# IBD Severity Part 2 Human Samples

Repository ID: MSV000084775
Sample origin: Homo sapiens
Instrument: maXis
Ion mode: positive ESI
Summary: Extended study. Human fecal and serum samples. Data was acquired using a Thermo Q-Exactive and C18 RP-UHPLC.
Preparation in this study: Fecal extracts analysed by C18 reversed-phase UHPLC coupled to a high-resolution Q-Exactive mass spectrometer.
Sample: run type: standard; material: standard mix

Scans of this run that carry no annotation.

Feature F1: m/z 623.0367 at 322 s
623.032 999
559.016 69
558.016 324
541.008 116
540.005 903
477.987 381
475.993 127
457.984 77
455.985 163
415.972 103
413.972 172
393.973 152
353.953 52
351.961 118
331.953 72
289.940 48
287.947 44

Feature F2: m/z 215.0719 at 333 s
213.109 148
212.107 999
190.051 66
189.109 45
185.116 76
184.112 798
170.099 46
168.081 52
164.042 47
158.930 37
157.084 35
103.006 146
84.995 194
84.960 43
82.981 67
56.965 41

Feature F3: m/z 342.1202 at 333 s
342.115 574
340.133 181
335.092 44
334.097 130
333.115 75
329.107 84
328.100 273
324.051 46
319.092 82
316.089 177
315.090 39
314.085 446
305.085 84
298.078 95
286.113 42
280.063 64
276.086 66
269.096 156
268.097 999
258.080 62
212.110 48
155.037 46

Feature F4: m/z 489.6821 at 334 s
489.678 300
343.120 96
342.117 999
334.117 37
333.113 367
328.102 115
319.098 33

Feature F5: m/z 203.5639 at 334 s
185.112 138
184.112 999
117.055 55
103.004 76
84.996 134
84.956 92
82.981 47
56.964 109

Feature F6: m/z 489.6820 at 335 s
489.678 222
343.120 125
342.117 999
334.115 35
333.113 386
328.102 139
319.097 41

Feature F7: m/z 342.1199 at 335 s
342.117 348
334.106 92
333.114 210
329.108 50
328.101 500
319.780 40
319.093 166
316.082 108
314.087 211
305.085 61
281.070 49
280.068 78
269.099 203
268.097 999
258.090 49
252.906 40
230.896 55
224.947 53
198.915 40

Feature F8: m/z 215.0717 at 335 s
213.111 112
212.106 999
200.104 53
190.122 75
190.085 172
189.113 126
188.105 197
185.115 107
184.111 810
172.113 43
168.082 36
167.070 32
162.091 370
158.927 76
149.099 34
139.025 57
133.054 43
121.012 42
84.995 153
84.959 80
82.979 59
56.964 121

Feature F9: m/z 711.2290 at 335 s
711.225 60
418.109 36
417.106 220
416.102 999
399.093 115
398.092 695
336.122 46

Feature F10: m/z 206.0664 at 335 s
196.112 122
185.115 95
184.111 999
169.091 41
129.070 51
121.023 50
103.006 60
97.990 41
84.997 242
84.960 68
82.978 87
71.951 41
56.965 261

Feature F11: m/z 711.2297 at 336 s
711.224 47
418.106 56
417.103 203
416.102 999
399.095 97
398.091 739
336.126 44

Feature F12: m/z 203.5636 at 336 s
196.109 180
184.111 999
128.063 145
84.959 365
56.965 150

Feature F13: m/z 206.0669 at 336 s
196.109 132
184.111 999
168.081 79
139.027 97
128.059 54
103.009 84
84.994 81
84.959 107
82.981 151
69.004 55
56.966 67

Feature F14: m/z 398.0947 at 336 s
398.091 334
388.073 153
346.095 79
336.119 134
335.098 267
334.096 999
328.083 107
317.091 255
316.086 967
310.084 86
299.077 137
298.075 557
295.106 89
294.099 141
292.086 117
281.070 191
280.065 632
276.091 500
268.098 130
259.083 71
258.080 382
240.072 321

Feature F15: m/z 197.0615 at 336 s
185.115 418
184.110 999
156.079 130
155.070 128
84.965 135
74.931 109

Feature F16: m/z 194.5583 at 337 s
185.114 231
184.113 999
156.082 125
84.960 145

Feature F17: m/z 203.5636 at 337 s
184.112 999
182.106 77
156.082 77
103.006 153
84.994 88
84.959 136

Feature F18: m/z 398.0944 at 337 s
398.093 400
388.069 130
370.054 122
342.066 90
337.126 80
336.116 224
335.100 203
334.096 999
329.094 69
317.087 202
316.087 895
310.094 71
299.080 164
298.075 680
294.101 291
281.065 135
280.065 249
276.088 375
268.099 122
258.080 413
240.071 228
84.959 85

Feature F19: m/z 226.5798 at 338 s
212.106 644
184.107 409
101.951 433
97.992 999
84.997 450

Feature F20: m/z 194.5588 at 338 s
185.112 200
184.112 999
135.045 326
128.062 175
103.006 360
95.049 169
84.999 318

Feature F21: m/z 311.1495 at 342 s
272.879 56
269.095 65
268.097 999
266.079 152
250.950 77
213.107 52
212.107 141
210.090 47
184.112 317

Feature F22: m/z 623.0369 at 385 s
623.031 999
602.028 46
559.025 44
558.015 206
541.012 64
540.007 925
478.990 46
477.989 389
475.994 142
457.981 60
456.988 46
455.988 178
415.973 130
413.977 46
393.969 106
353.950 50
351.960 72
331.959 104
329.957 48
290.921 44
287.953 70
125.990 51

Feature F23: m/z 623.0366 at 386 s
623.032 999
558.018 215
541.010 76
540.008 810
477.990 345
475.993 121
455.989 110
415.969 64
413.975 104
393.971 109
373.974 32
353.953 38
352.943 46
351.966 45
332.943 43
331.956 68
288.928 34

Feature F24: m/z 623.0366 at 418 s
623.033 999
560.028 41
558.017 258
542.009 51
541.011 97
540.005 925
494.005 39
478.982 70
477.991 350
475.992 159
457.986 43
455.983 175
416.969 55
415.972 58
413.982 154
393.967 123
351.960 64
349.964 49
291.936 48
289.941 47
248.979 44
125.992 40

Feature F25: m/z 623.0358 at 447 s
623.032 925
602.032 74
558.014 243
542.018 42
541.008 91
540.007 999
477.987 370
476.993 42
475.996 199
457.980 61
455.987 186
415.968 156
413.979 116
393.971 119
354.951 64
351.964 90
349.962 85
331.955 99
329.958 59
290.012 61
289.943 64
269.934 41

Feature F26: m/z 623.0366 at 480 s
623.031 999
559.022 47
558.020 345
540.998 51
540.006 943
494.017 45
478.979 49
477.991 357
475.995 226
457.981 51
455.988 155
416.958 43
415.973 94
413.975 113
393.968 192
351.961 48
331.950 92
329.959 45
125.991 64

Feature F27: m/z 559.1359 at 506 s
559.130 999
356.072 15
269.998 20
244.867 14
225.042 21
184.889 22
126.977 15

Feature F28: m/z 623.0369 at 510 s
623.029 994
602.028 51
558.014 204
541.007 155
540.005 999
478.989 55
477.989 310
475.992 137
457.987 48
455.989 171
415.970 183
413.973 143
395.967 55
393.969 225
353.959 37
351.962 76
331.954 44
226.952 38

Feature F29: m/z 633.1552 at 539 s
633.150 999
357.070 39
355.070 26
301.055 26
281.052 25
224.063 49
223.062 57

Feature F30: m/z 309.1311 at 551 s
307.154 422
237.106 389
184.888 544
149.133 644
128.105 355
123.116 660
121.104 422
111.115 389
97.101 427
91.056 339
85.101 439
80.949 999
